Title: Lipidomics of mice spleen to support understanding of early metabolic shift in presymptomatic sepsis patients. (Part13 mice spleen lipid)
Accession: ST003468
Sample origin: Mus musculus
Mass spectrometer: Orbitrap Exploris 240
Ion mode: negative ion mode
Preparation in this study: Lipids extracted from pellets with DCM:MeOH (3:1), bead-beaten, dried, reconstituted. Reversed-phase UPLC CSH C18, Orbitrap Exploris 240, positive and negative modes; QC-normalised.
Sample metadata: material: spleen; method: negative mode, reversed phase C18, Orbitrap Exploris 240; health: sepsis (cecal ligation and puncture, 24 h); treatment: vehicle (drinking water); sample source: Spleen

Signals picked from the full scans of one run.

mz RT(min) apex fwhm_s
242.898 12.78 1.1e5 28
288.936 12.79 2.7e5 181
502.859 12.79 1.2e5 127
1003.170 12.80 8.2e5 11
1014.199 12.80 7.3e5 11
1031.190 12.80 2.6e5 11
440.889 12.80 2.4e5 185
895.154 12.81 1.8e5 12
894.156 12.81 1.7e5 15
863.561 12.81 1.3e5 13
924.528 12.82 1.5e5 13
221.889 12.82 1.3e5 150
207.837 12.83 5.3e5 36
205.840 12.83 4.9e5 151
209.834 12.83 1.9e5 30
862.557 12.84 2.6e5 12
218.817 12.89 1.2e5 28
610.541 12.93 2.6e5 13
600.513 12.93 1.1e5 13
299.866 13.01 1.2e5 151
294.885 13.03 1.1e5 200
1092.058 13.05 6.9e5 7
1090.060 13.05 5.1e5 7
803.105 13.05 1.4e5 7
1037.195 13.05 1.1e5 7
1055.092 13.05 1.1e5 7
1028.191 13.06 8.2e5 8
1110.118 13.06 3.0e5 9
1152.019 13.06 2.0e5 5
1160.052 13.06 1.6e5 7
1150.022 13.06 1.4e5 5
1003.170 13.07 7.8e5 7
1001.171 13.07 7.0e5 7
1162.050 13.07 1.9e5 7
718.539 13.07 1.5e5 7
804.106 13.07 1.3e5 7
1024.178 13.07 1.3e5 7
1088.157 13.08 2.0e5 7
1090.156 13.08 1.4e5 7
859.625 13.08 1.4e5 14
1086.143 13.08 1.2e5 3
752.341 13.12 1.4e5 5
616.224 13.12 1.1e5 7
1116.211 13.13 3.8e5 5
339.200 13.13 3.0e5 9
1118.209 13.13 2.4e5 5
1231.202 13.13 2.3e5 5
1178.192 13.13 1.7e5 5
1233.194 13.13 1.2e5 5
938.108 13.13 1.1e5 3
416.074 13.13 1.1e5 25
917.185 13.14 1.6e5 3
926.082 13.14 1.4e5 3
1237.144 13.14 1.3e5 5
607.328 13.14 1.1e5 9
776.560 13.16 5.3e5 4
203.074 13.18 8.0e5 4
800.625 13.18 7.1e5 4
227.496 13.18 2.0e5 5
1155.188 13.19 5.9e5 3
1216.104 13.19 5.3e5 6
1203.133 13.19 5.2e5 5
201.071 13.19 4.5e5 4
884.637 13.19 4.1e5 5
1212.265 13.19 3.7e5 3
1143.234 13.19 3.1e5 5
1135.252 13.19 2.7e5 3
1250.171 13.19 2.6e5 5
227.493 13.19 2.5e5 5
1211.157 13.19 2.5e5 11
1215.102 13.19 2.4e5 6
1063.137 13.20 6.5e5 7
1219.103 13.20 5.6e5 5
752.559 13.20 5.5e5 5
1238.142 13.20 5.1e5 6
955.120 13.20 4.4e5 5
1061.138 13.20 4.0e5 8
942.499 13.20 3.2e5 6
1227.146 13.20 3.2e5 6
874.511 13.20 3.1e5 6
858.622 13.20 3.0e5 17
636.556 13.20 2.8e5 4
1213.253 13.20 2.8e5 5
877.205 13.20 2.8e5 4
953.122 13.20 2.7e5 6
1220.219 13.20 2.4e5 5
1145.159 13.20 2.4e5 7
1112.249 13.20 2.2e5 5
1225.148 13.20 2.1e5 4
935.111 13.21 4.3e5 2
1230.205 13.21 4.3e5 4
880.528 13.21 3.8e5 5
1229.206 13.21 3.3e5 6
826.641 13.21 2.5e5 3
921.148 13.21 2.0e5 3
802.513 13.21 1.9e5 6
1031.189 13.22 6.0e5 7
1006.167 13.22 4.0e5 11
377.272 13.22 2.1e5 8
1087.217 13.23 3.6e5 3
1065.135 13.23 3.3e5 6
297.153 13.23 1.8e5 22
991.203 13.25 4.1e5 3
662.572 13.25 3.9e5 4
1002.099 13.25 3.1e5 2
1001.102 13.25 1.9e5 2
652.543 13.25 1.8e5 3
1371.826 13.25 1.2e5 3
1186.130 13.25 1.0e5 5
832.606 13.25 9.9e4 7
1381.856 13.26 6.0e5 5
1202.125 13.26 2.5e5 10
679.562 13.26 1.2e5 3
1085.127 13.27 7.0e5 14
1088.131 13.27 4.8e5 10
843.660 13.27 4.4e5 5
764.560 13.27 3.2e5 5
1201.117 13.27 2.0e5 4
219.892 13.27 1.1e5 15
493.242 13.28 3.7e5 15
1355.842 13.28 1.9e5 3
255.822 13.28 1.2e5 9
847.565 13.28 1.1e5 3
817.644 13.29 4.0e5 5
820.584 13.29 3.9e5 5
794.570 13.29 3.3e5 5
795.574 13.29 2.9e5 4
299.002 13.29 2.4e5 17
1294.163 13.29 1.9e5 15
1030.183 13.30 7.6e5 6
1005.168 13.30 7.3e5 8
1161.218 13.30 5.5e5 4
857.674 13.30 5.0e5 5
1289.172 13.30 3.5e5 17
1292.168 13.30 3.3e5 22
502.138 13.30 2.4e5 14
1222.184 13.30 1.9e5 8
261.892 13.30 1.8e5 19
494.106 13.30 1.4e5 14
1040.209 13.30 1.3e5 5
207.976 13.30 1.1e5 7
299.866 13.30 1.1e5 5
1083.184 13.31 6.3e5 10
770.570 13.31 6.1e5 10
1032.192 13.31 3.4e5 5
880.141 13.31 2.7e5 3
950.164 13.31 2.4e5 5
1007.165 13.31 2.1e5 3
1041.202 13.31 1.5e5 5
1034.186 13.31 1.3e5 5
988.630 13.31 1.3e5 3
842.628 13.32 7.7e5 5
920.644 13.32 4.4e5 4
869.646 13.32 3.6e5 4
256.955 13.32 3.0e5 13
949.165 13.32 2.2e5 5
868.643 13.32 1.7e5 7
346.018 13.32 1.4e5 12
221.025 13.33 3.3e5 21
248.960 13.33 2.6e5 25
492.109 13.33 2.1e5 12
207.837 13.33 2.0e5 16
607.328 13.33 1.8e5 14
512.166 13.33 1.7e5 13
805.593 13.33 1.3e5 5
494.244 13.33 1.2e5 14
846.624 13.33 1.1e5 5
259.934 13.33 1.1e5 5
263.889 13.33 1.1e5 9
688.588 13.34 5.6e5 3
219.845 13.34 3.1e5 20
221.842 13.34 2.1e5 18
215.868 13.34 1.8e5 18
705.579 13.34 1.2e5 3
747.384 13.34 1.2e5 3
678.559 13.36 2.0e5 3
205.840 13.36 1.8e5 18
1236.151 13.36 1.6e5 20
1238.165 13.37 2.2e5 12
1099.196 13.37 1.3e5 10
609.557 13.38 4.4e5 5
372.901 13.38 1.8e5 22
1122.209 13.38 1.3e5 3
1161.219 13.39 3.6e5 6
626.547 13.39 2.1e5 7
508.876 13.39 1.7e5 22
1117.055 13.39 1.5e5 5
1117.134 13.39 1.4e5 12
796.584 13.39 1.3e5 9
1243.076 13.39 1.3e5 7
1179.203 13.40 6.4e5 5
1017.196 13.40 3.7e5 7
914.551 13.40 3.4e5 5
203.074 13.40 3.0e5 5
599.528 13.40 2.6e5 5
1240.169 13.40 2.2e5 10
221.889 13.40 1.4e5 15
677.545 13.40 1.3e5 4
229.921 13.40 1.2e5 15
1251.107 13.40 1.2e5 7
617.226 13.40 1.1e5 7
863.550 13.40 1.1e5 3
1087.129 13.41 7.7e5 14
935.110 13.41 7.4e5 5
846.562 13.41 6.9e5 5
792.612 13.41 5.6e5 6
1290.172 13.41 4.5e5 16
843.659 13.41 3.3e5 5
1084.148 13.41 3.3e5 5
953.123 13.41 3.1e5 5
1121.207 13.41 3.0e5 6
1152.024 13.41 2.9e5 4
1170.084 13.41 2.8e5 5
1234.195 13.41 2.8e5 7
870.562 13.41 2.5e5 5
836.533 13.41 1.9e5 4
201.071 13.41 1.9e5 4
341.049 13.41 1.8e5 21
1154.020 13.41 1.6e5 4
982.536 13.41 1.6e5 5
1186.141 13.41 1.3e5 5
1159.164 13.41 1.3e5 9
239.949 13.41 1.1e5 14
1116.138 13.41 1.1e5 14
860.598 13.41 1.1e5 5
294.885 13.41 1.1e5 14
1160.054 13.42 5.1e5 5
828.590 13.42 3.0e5 3
908.533 13.42 2.6e5 4
1097.159 13.42 2.4e5 5
1174.195 13.42 1.5e5 13
310.931 13.43 3.2e5 40
210.950 13.43 2.8e5 18
1239.170 13.43 1.7e5 18
944.204 13.43 1.0e5 3
1019.221 13.44 7.4e5 3
1021.221 13.44 5.6e5 3
1293.167 13.44 2.6e5 14
745.138 13.44 1.7e5 3
744.140 13.44 1.7e5 7
576.863 13.44 1.7e5 8
504.135 13.44 1.1e5 4
1016.197 13.45 8.0e5 7
995.260 13.45 4.3e5 3
1178.776 13.45 3.7e5 3
910.654 13.45 2.9e5 5
818.628 13.45 2.6e5 8
616.224 13.45 1.6e5 14
226.966 13.45 1.2e5 19
692.340 13.47 8.2e5 4
1151.189 13.49 6.4e5 5
1204.101 13.49 1.8e5 3
365.883 13.49 1.3e5 10
259.934 13.49 1.0e5 9
1090.060 13.50 8.6e5 4
895.154 13.50 8.0e5 4
1110.118 13.50 7.5e5 4
1156.186 13.50 3.4e5 4
1125.177 13.50 2.4e5 5
1216.136 13.50 2.4e5 7
1214.153 13.50 2.1e5 20
343.994 13.50 1.8e5 22
1102.166 13.50 1.8e5 7
368.889 13.50 1.8e5 14
624.557 13.50 1.6e5 3
1151.069 13.50 1.5e5 3
225.897 13.50 1.2e5 20
1037.197 13.51 5.0e5 3
446.905 13.51 2.2e5 14
702.544 13.51 1.7e5 4
644.851 13.51 1.1e5 10
300.902 13.51 1.1e5 18
894.658 13.52 3.0e5 4
1055.092 13.52 2.5e5 5
868.644 13.53 3.2e5 5
1267.226 13.53 2.0e5 7
1265.229 13.53 1.9e5 3
316.948 13.53 1.7e5 8
461.116 13.53 1.4e5 6
362.940 13.53 1.0e5 3
593.122 13.54 8.2e5 4
1042.121 13.54 6.9e5 3
1040.121 13.54 6.0e5 3
1032.092 13.54 4.3e5 3
964.211 13.54 4.3e5 3
1030.096 13.54 3.1e5 3
833.188 13.54 3.0e5 3
834.189 13.54 2.6e5 3
1045.119 13.54 1.5e5 3
840.656 13.55 3.0e5 3
758.569 13.55 1.2e5 3
1118.143 13.56 7.5e5 3
1108.115 13.56 2.6e5 4
796.546 13.56 2.6e5 5
514.893 13.56 1.4e5 16
1130.173 13.57 8.2e5 3
1129.176 13.57 6.4e5 3
1128.174 13.57 5.1e5 5
872.682 13.57 3.0e5 3
949.163 13.57 2.7e5 3
814.641 13.57 2.4e5 3
922.151 13.58 2.8e5 3
1253.149 13.59 8.0e5 8
972.190 13.59 4.4e5 3
875.668 13.59 3.6e5 6
1071.166 13.59 3.1e5 7
987.633 13.60 7.1e5 5
1276.207 13.60 6.6e5 5
915.632 13.60 4.8e5 5
1055.620 13.60 4.4e5 5
1072.169 13.60 3.9e5 5
846.562 13.60 3.5e5 4
1002.596 13.60 3.5e5 5
909.638 13.60 3.2e5 4
1062.639 13.60 3.1e5 4
1010.633 13.60 2.4e5 5
1223.183 13.60 2.3e5 7
822.600 13.62 7.6e5 4
203.074 13.62 6.9e5 4
201.071 13.62 5.7e5 3
877.214 13.62 5.6e5 3
1016.726 13.62 4.7e5 4
1286.283 13.62 4.2e5 4
227.493 13.62 3.2e5 5
1123.608 13.62 2.9e5 5
1300.166 13.62 2.9e5 4
1221.182 13.62 2.7e5 6
874.663 13.63 6.2e5 5
941.637 13.63 2.9e5 5
1285.283 13.63 2.7e5 4
935.111 13.63 2.5e5 6
1009.625 13.63 1.8e5 5
1061.637 13.64 3.7e5 5
916.636 13.64 3.2e5 6
1011.134 13.64 3.1e5 8
961.617 13.64 3.0e5 3
754.576 13.64 2.6e5 6
1325.191 13.64 2.4e5 7
1252.148 13.65 6.1e5 7
861.182 13.65 5.8e5 3
862.185 13.65 5.1e5 3
860.638 13.65 5.0e5 5
1277.204 13.65 3.4e5 4
967.633 13.65 3.0e5 3
1292.172 13.65 2.7e5 7
834.622 13.65 2.4e5 3
821.630 13.65 2.0e5 4
1312.159 13.65 1.9e5 3
1099.196 13.66 7.9e5 7
1097.202 13.66 6.1e5 7
1010.131 13.66 2.0e5 4
971.223 13.66 1.6e5 3
731.578 13.66 1.4e5 3
1153.188 13.67 7.8e5 6
1151.188 13.67 6.3e5 5
1156.186 13.67 3.2e5 4
657.512 13.67 2.8e5 3
491.359 13.67 2.7e5 44
1009.130 13.67 1.9e5 5
937.110 13.67 1.4e5 3
1161.226 13.68 6.7e5 5
1160.238 13.68 4.5e5 3
1159.238 13.68 3.6e5 3
729.473 13.68 2.7e5 3
728.340 13.68 2.5e5 3
738.370 13.68 2.5e5 3
730.338 13.68 2.1e5 3
1227.221 13.68 2.0e5 3
1213.159 13.68 1.8e5 7
1215.148 13.68 1.5e5 3
1212.156 13.68 1.3e5 8
740.368 13.68 1.2e5 3
1100.272 13.68 1.1e5 3
210.950 13.69 2.4e5 16
1278.098 13.70 4.7e5 7
1277.095 13.70 3.7e5 6
299.002 13.70 2.1e5 15
1368.156 13.70 1.6e5 7
780.591 13.71 6.0e5 5
886.654 13.71 2.3e5 5
683.528 13.71 1.3e5 3
755.579 13.71 1.2e5 5
502.137 13.71 1.2e5 6
844.606 13.71 1.1e5 4
754.356 13.71 1.1e5 3
261.892 13.72 1.6e5 14
1239.165 13.72 1.1e5 5
756.354 13.72 1.1e5 3
616.224 13.72 1.0e5 14
936.668 13.73 2.4e5 4
769.622 13.73 1.8e5 5
1206.060 13.73 1.8e5 3
733.543 13.73 1.4e5 3
1205.061 13.73 1.3e5 5
1215.163 13.73 1.2e5 3
1076.117 13.75 5.0e5 4
1065.223 13.75 5.0e5 3
1075.119 13.75 4.2e5 3
1074.118 13.75 3.4e5 3
1084.148 13.75 2.7e5 4
